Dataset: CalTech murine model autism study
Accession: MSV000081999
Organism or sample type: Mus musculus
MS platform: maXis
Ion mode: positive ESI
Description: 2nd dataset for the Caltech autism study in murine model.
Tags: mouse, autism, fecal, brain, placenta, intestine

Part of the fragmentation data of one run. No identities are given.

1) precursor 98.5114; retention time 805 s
{77.9989, 18}
{78.9983, 14}
{79.9953, 21}
{86.0061, 8}
{87.0029, 100}
{88.0037, 28}
{89.0008, 34}
{90.9466, 10}
{95.0105, 11}
{96.0074, 54}
{97.0085, 16}

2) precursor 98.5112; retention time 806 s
{77.9364, 10}
{77.9982, 40}
{78.9973, 15}
{82.9952, 27}
{83.9953, 5}
{86.0055, 23}
{87.0030, 100}
{87.1240, 5}
{88.0035, 54}
{89.0025, 14}
{90.9491, 12}
{96.0084, 63}
{97.0089, 45}

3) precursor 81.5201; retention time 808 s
{74.9750, 3}
{78.9758, 3}
{79.0172, 100}

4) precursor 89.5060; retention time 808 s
{77.0000, 3}
{77.9982, 31}
{82.9959, 7}
{86.0051, 8}
{87.0035, 100}
{88.0025, 3}

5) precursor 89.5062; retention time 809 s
{76.9999, 3}
{77.9979, 23}
{82.9967, 7}
{86.0059, 6}
{87.0035, 100}
{88.0045, 2}

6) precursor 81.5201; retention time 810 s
{76.5162, 18}
{79.0170, 100}
{79.5178, 4}
{80.0164, 5}

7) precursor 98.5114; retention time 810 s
{77.0423, 3}
{77.9837, 4}
{77.9977, 7}
{78.9938, 4}
{85.9757, 4}
{86.0062, 10}
{87.0033, 100}
{88.0031, 7}
{96.0086, 30}
{96.0911, 2}
{96.9999, 9}

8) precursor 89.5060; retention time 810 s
{77.9983, 35}
{78.9995, 3}
{81.9979, 2}
{82.9957, 8}
{86.0061, 9}
{87.0034, 100}

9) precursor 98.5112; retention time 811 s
{76.9987, 5}
{77.9991, 38}
{79.9960, 4}
{82.9989, 7}
{87.0037, 100}
{88.0047, 26}
{89.0026, 11}
{90.0058, 7}
{90.9447, 5}
{90.9871, 4}
{96.0076, 39}
{97.0072, 7}

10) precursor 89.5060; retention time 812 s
{77.0002, 4}
{77.9981, 30}
{82.9958, 12}
{86.0055, 9}
{87.0035, 100}
{88.0036, 2}

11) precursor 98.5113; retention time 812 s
{77.0024, 5}
{77.9980, 34}
{78.9997, 4}
{81.9990, 4}
{82.0306, 4}
{82.0637, 3}
{82.9953, 5}
{84.0360, 3}
{86.0078, 4}
{87.0032, 100}
{88.0031, 10}
{89.0026, 7}
{90.9465, 11}
{92.0017, 4}
{93.0019, 4}
{96.0072, 14}
{97.0076, 8}

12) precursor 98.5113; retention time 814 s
{77.0006, 11}
{77.0183, 4}
{77.9986, 72}
{86.0062, 9}
{86.0233, 4}
{87.0034, 100}
{88.0053, 17}
{90.9426, 6}
{95.0090, 5}
{96.0083, 49}
{97.0086, 4}

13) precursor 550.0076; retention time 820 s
{115.9584, 45}
{133.9681, 14}
{166.9439, 5}
{229.9201, 4}
{321.9291, 4}
{385.3953, 3}
{471.5008, 4}
{499.4750, 3}
{508.8494, 3}
{508.9696, 5}
{509.4853, 4}
{517.9885, 6}
{518.4860, 3}
{525.9956, 6}
{526.4912, 3}
{526.9936, 100}
{527.4890, 24}
{527.9885, 13}
{528.4866, 6}
{529.4960, 3}
{537.9900, 3}
{538.4959, 12}

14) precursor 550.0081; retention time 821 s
{95.0106, 2}
{113.9636, 5}
{115.9589, 26}
{117.9613, 5}
{133.9685, 10}
{225.9123, 2}
{229.9221, 2}
{246.9210, 3}
{247.9317, 3}
{451.3080, 3}
{508.9883, 2}
{517.9824, 6}
{525.9937, 4}
{526.4904, 3}
{526.9924, 100}
{527.4958, 23}
{527.9931, 12}
{528.4949, 5}
{528.9921, 2}
{537.5118, 5}
{538.5029, 3}
{539.0050, 4}

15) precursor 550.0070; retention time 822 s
{113.9647, 3}
{115.9576, 19}
{133.9670, 6}
{175.9885, 3}
{245.9388, 2}
{259.9312, 3}
{321.9309, 3}
{411.9175, 3}
{454.9360, 3}
{470.9834, 3}
{496.4726, 3}
{517.9816, 4}
{525.9965, 3}
{526.4899, 3}
{526.9925, 100}
{527.4957, 21}
{527.9924, 9}
{528.4930, 3}
{529.4987, 3}
{538.4935, 7}
{540.1031, 3}
{540.4937, 3}

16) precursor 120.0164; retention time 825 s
{92.9000, 7}
{97.0140, 9}
{97.9928, 8}
{99.0089, 38}
{99.9604, 5}
{100.0089, 13}
{103.9269, 7}
{105.0247, 10}
{108.0149, 100}
{109.0145, 12}
{109.1027, 3}
{111.9680, 21}
{112.9799, 27}
{113.9623, 19}
{114.9784, 6}
{117.0107, 7}
{118.0177, 10}
{120.0136, 7}

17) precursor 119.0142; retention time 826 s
{90.9021, 7}
{91.0070, 5}
{96.0099, 34}
{97.9253, 5}
{107.0187, 15}
{107.9509, 5}
{108.0139, 100}
{109.0105, 9}
{112.9787, 12}
{113.9676, 6}
{114.9678, 8}
{119.0121, 9}

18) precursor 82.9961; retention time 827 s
{76.3863, 5}
{77.9986, 100}
{79.0161, 30}
{79.5181, 32}
{82.9950, 49}

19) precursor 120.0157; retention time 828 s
{87.0021, 9}
{89.9669, 7}
{96.0090, 33}
{97.0061, 7}
{97.9456, 4}
{99.0080, 38}
{99.9429, 5}
{99.9563, 8}
{103.9396, 7}
{105.9445, 6}
{108.0126, 100}
{108.1046, 3}
{109.0081, 25}
{110.0187, 8}
{111.9673, 45}
{112.9791, 57}
{113.9618, 37}
{117.0161, 7}
{118.0140, 7}

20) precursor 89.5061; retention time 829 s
{77.0019, 3}
{77.9981, 36}
{82.9961, 9}
{86.0059, 8}
{87.0035, 100}

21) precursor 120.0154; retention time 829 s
{77.9470, 11}
{90.9015, 7}
{90.9491, 8}
{90.9617, 6}
{96.0091, 11}
{97.9509, 7}
{99.0118, 32}
{102.9314, 5}
{108.0142, 100}
{108.9935, 12}
{111.9700, 13}
{112.9338, 7}
{112.9640, 7}
{112.9811, 5}
{113.9638, 38}
{114.9741, 6}
{118.0091, 8}

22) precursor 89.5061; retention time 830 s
{77.0002, 3}
{77.9983, 39}
{82.9961, 7}
{86.0056, 8}
{87.0033, 100}

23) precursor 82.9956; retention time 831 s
{77.9982, 100}
{82.9977, 38}

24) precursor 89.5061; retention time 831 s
{77.0003, 5}
{77.9981, 31}
{82.9956, 10}
{86.0052, 7}
{87.0032, 100}

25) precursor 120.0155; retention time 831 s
{87.0027, 10}
{88.0215, 12}
{89.9631, 7}
{91.0580, 6}
{97.0259, 10}
{97.9518, 11}
{98.9938, 12}
{99.0093, 17}
{108.0124, 100}
{110.9774, 7}
{111.9650, 12}
{112.9776, 25}
{113.9625, 55}
{114.9715, 8}
{117.8557, 10}
{118.0184, 16}
{118.1169, 4}

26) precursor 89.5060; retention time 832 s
{77.0006, 3}
{77.9982, 31}
{82.9962, 7}
{86.0053, 11}
{87.0033, 100}

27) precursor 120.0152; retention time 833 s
{87.0025, 15}
{89.9665, 7}
{90.9012, 7}
{90.9498, 8}
{96.0088, 5}
{97.0098, 6}
{99.0077, 9}
{108.0140, 100}
{109.0050, 9}
{111.9678, 36}
{112.9789, 30}
{113.9616, 36}
{114.9570, 5}
{118.0130, 9}

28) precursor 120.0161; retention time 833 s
{95.9392, 8}
{96.0086, 11}
{97.0153, 3}
{97.9540, 11}
{99.0029, 6}
{99.9459, 5}
{106.9630, 12}
{108.0144, 100}
{108.9180, 5}
{109.0118, 7}
{110.0146, 6}
{111.9668, 24}
{112.9776, 9}
{113.9615, 14}
{114.9606, 8}
{117.0128, 18}

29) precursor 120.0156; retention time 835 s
{74.9522, 5}
{78.0007, 8}
{78.0523, 6}
{88.9528, 7}
{89.9638, 6}
{96.0114, 9}
{96.9992, 6}
{97.9516, 6}
{99.0091, 13}
{99.9586, 2}
{107.9786, 5}
{108.0139, 100}
{109.0137, 5}
{110.9581, 3}
{111.9684, 13}
{112.9802, 15}
{113.9644, 18}
{118.0161, 7}

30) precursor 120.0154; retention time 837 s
{79.9079, 3}
{89.0968, 4}
{90.9053, 5}
{90.9447, 5}
{97.0149, 5}
{97.9420, 7}
{99.0073, 15}
{100.0034, 5}
{101.0182, 6}
{105.0162, 13}
{108.0141, 100}
{109.0040, 8}
{111.0210, 6}
{111.9684, 10}
{112.8581, 5}
{112.9787, 11}
{113.9579, 16}
{117.0124, 6}

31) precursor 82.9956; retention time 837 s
{77.0164, 11}
{77.9990, 100}
{79.0163, 17}
{82.9946, 22}

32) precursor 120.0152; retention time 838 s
{77.9980, 7}
{78.9307, 9}
{87.0029, 9}
{89.9634, 4}
{90.0054, 10}
{97.0150, 9}
{99.0088, 35}
{105.0155, 9}
{107.9483, 18}
{108.0145, 100}
{108.0387, 11}
{108.0985, 9}
{108.9623, 9}
{109.0361, 12}
{111.9696, 16}
{113.9600, 29}
{114.9752, 10}
{117.0395, 11}
{118.0137, 10}

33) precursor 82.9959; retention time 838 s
{75.7367, 21}
{77.9971, 100}
{79.5178, 22}
{82.9958, 17}

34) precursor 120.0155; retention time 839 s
{77.9979, 9}
{78.9292, 11}
{88.9504, 7}
{97.0065, 10}
{99.0083, 43}
{101.9362, 7}
{107.9483, 7}
{108.0148, 100}
{108.9137, 11}
{109.0056, 5}
{111.9667, 10}
{112.9780, 17}
{113.9609, 35}
{114.9783, 16}
{116.9934, 13}
{118.0102, 12}

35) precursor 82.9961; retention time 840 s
{77.0031, 21}
{77.9972, 100}
{82.9963, 21}

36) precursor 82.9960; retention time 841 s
{76.9967, 15}
{77.9967, 100}
{78.2342, 10}

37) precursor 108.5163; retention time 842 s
{77.0011, 10}
{77.9974, 27}
{80.9370, 3}
{82.9955, 8}
{86.0064, 30}
{87.0031, 100}
{87.0609, 3}
{90.9484, 7}
{96.0081, 25}
{96.9948, 3}
{97.0233, 3}
{97.9540, 6}
{98.0115, 9}
{99.1015, 3}
{99.9483, 4}
{106.0197, 7}

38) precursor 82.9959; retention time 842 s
{76.9997, 33}
{77.9986, 100}
{79.0144, 38}

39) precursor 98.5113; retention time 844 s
{77.0002, 7}
{77.9970, 17}
{82.9968, 13}
{86.0066, 7}
{87.0033, 100}
{88.0043, 7}
{89.0046, 4}
{90.9448, 3}
{95.0090, 5}
{96.0084, 62}
{96.9995, 3}
{97.0107, 4}

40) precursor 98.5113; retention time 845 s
{74.9501, 3}
{76.9991, 8}
{77.9967, 22}
{82.9954, 10}
{84.9422, 4}
{86.0052, 13}
{87.0035, 100}
{88.9382, 3}
{89.0069, 12}
{89.9606, 3}
{90.0070, 5}
{90.9361, 4}
{93.0014, 3}
{95.0113, 6}
{96.0091, 48}
{97.0056, 12}

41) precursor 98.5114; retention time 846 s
{77.0020, 5}
{77.9989, 51}
{82.9970, 4}
{86.0053, 6}
{86.9540, 3}
{87.0038, 100}
{87.0715, 5}
{88.0039, 3}
{88.0521, 3}
{88.9996, 3}
{89.9616, 4}
{90.9466, 4}
{90.9886, 4}
{91.0097, 4}
{95.0099, 5}
{96.0092, 22}
{96.9986, 8}

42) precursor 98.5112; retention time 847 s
{77.9988, 47}
{79.9955, 3}
{82.9899, 4}
{86.0035, 11}
{87.0036, 100}
{87.0416, 3}
{88.0022, 9}
{96.0118, 4}
{96.9996, 9}

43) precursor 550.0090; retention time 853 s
{115.9579, 27}
{116.9620, 4}
{133.9711, 9}
{184.9502, 6}
{247.9263, 7}
{250.9124, 6}
{419.7814, 4}
{421.9925, 5}
{441.5030, 5}
{442.4941, 5}
{454.2745, 5}
{465.8367, 4}
{489.9529, 5}
{515.4728, 4}
{526.9933, 100}
{527.4856, 16}
{527.9999, 15}
{537.0148, 6}
{538.4976, 11}
{539.0007, 5}
{539.4992, 6}
{540.0037, 5}

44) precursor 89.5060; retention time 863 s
{76.9993, 7}
{77.9981, 40}
{82.9953, 8}
{86.0069, 13}
{86.8814, 3}
{87.0036, 100}

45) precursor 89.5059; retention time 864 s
{77.9976, 52}
{82.9947, 5}
{86.0014, 11}
{87.0032, 100}

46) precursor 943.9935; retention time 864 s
{332.8661, 8}
{454.5212, 7}
{501.6631, 6}
{504.7598, 5}
{591.0773, 9}
{593.2897, 13}
{602.7841, 3}
{677.9708, 5}
{684.6506, 4}
{687.8869, 4}
{695.6474, 3}
{761.8705, 4}
{766.7759, 5}
{769.6995, 4}
{771.6323, 5}
{795.2293, 6}
{846.7424, 5}
{856.0613, 4}
{915.7078, 3}
{922.0135, 5}
{925.8092, 4}
{943.9877, 100}

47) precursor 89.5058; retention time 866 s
{77.9999, 21}
{78.9999, 4}
{80.9381, 4}
{82.9950, 6}
{86.0060, 8}
{87.0039, 100}
{88.0051, 5}

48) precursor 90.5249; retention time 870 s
{77.9989, 26}
{78.9970, 17}
{79.0156, 10}
{83.0004, 12}
{83.9994, 10}
{87.0041, 100}

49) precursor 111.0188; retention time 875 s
{77.9980, 71}
{87.0039, 100}
{91.0149, 24}
{96.0101, 44}
{96.9988, 14}
{98.0006, 19}
{99.0144, 52}
{106.0152, 14}

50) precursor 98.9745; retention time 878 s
{77.9988, 6}
{97.0091, 7}
{98.9740, 100}

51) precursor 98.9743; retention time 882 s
{77.9967, 6}
{87.0017, 13}
{90.9460, 5}
{98.9748, 100}

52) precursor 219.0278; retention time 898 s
{90.9493, 11}
{98.9753, 100}
{116.9836, 22}
{130.9880, 6}
{132.9559, 17}
{134.9622, 7}
{140.0035, 6}
{141.0001, 5}
{156.9713, 6}
{157.9659, 6}
{158.9934, 12}
{173.9864, 10}
{175.9795, 6}
{177.0064, 12}
{177.0846, 7}
{178.0223, 6}
{182.0990, 8}
{186.9139, 8}
{193.9724, 7}
{195.0146, 14}
{201.0391, 6}
{217.1057, 23}

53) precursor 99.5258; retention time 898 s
{77.9996, 100}
{87.0039, 37}
{97.0080, 41}
{97.9887, 15}

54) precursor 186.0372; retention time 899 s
{84.9592, 39}
{90.9477, 7}
{97.1004, 10}
{97.9667, 8}
{98.9744, 100}
{100.9707, 8}
{107.0563, 7}
{116.9852, 8}
{117.9771, 13}
{118.9449, 16}
{119.0160, 15}
{121.0073, 13}
{134.9963, 7}
{143.0186, 9}
{145.0032, 24}
{145.0366, 7}
{158.0073, 10}
{161.9106, 9}
{162.9876, 10}
{163.0163, 22}
{174.9869, 8}
{181.0323, 20}

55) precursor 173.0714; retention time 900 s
{81.0710, 10}
{84.9496, 9}
{88.9460, 9}
{90.9467, 53}
{91.9490, 15}
{108.9629, 10}
{109.9872, 11}
{111.9871, 38}
{118.9800, 10}
{119.0025, 13}
{120.0351, 11}
{129.9794, 10}
{130.9601, 18}
{130.9931, 11}
{131.9333, 17}
{132.9576, 100}
{133.9637, 18}
{142.9543, 92}
{149.9409, 10}
{150.9663, 33}
{155.9717, 46}
{167.9686, 10}
